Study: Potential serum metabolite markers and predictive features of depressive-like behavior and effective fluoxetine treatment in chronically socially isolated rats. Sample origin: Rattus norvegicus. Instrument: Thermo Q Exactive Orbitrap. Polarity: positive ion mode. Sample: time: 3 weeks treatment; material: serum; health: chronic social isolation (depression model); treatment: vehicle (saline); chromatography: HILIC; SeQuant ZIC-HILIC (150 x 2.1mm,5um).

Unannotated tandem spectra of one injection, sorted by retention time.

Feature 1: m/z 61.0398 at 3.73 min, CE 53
61.0401; 10000

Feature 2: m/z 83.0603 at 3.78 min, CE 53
50.8865; 4309 | 83.0607; 10000

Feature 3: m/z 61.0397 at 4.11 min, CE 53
61.0401; 10000

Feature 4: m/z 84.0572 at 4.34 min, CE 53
56.0499; 10000 | 58.0920; 2863 | 70.3574; 4077 | 72.2759; 3434 | 80.1855; 3358

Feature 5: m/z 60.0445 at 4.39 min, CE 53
51.3018; 112 | 60.0448; 10000

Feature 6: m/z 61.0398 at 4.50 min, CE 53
61.0401; 10000

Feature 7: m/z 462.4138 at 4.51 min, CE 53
57.0704; 1337 | 70.0655; 4377 | 91.0546; 1736 | 91.9491; 5391 | 462.4168; 10000

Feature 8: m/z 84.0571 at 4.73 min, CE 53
51.1759; 2414 | 51.8889; 2383 | 54.2396; 2599 | 56.0498; 10000 | 73.3287; 3340 | 74.6162; 3238

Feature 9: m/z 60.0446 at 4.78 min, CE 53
55.7290; 155 | 60.0448; 10000

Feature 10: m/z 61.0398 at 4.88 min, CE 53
61.0401; 10000

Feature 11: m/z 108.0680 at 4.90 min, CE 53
84.4772; 10000 | 90.3106; 9872

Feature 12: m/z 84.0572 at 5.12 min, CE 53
56.0501; 10000
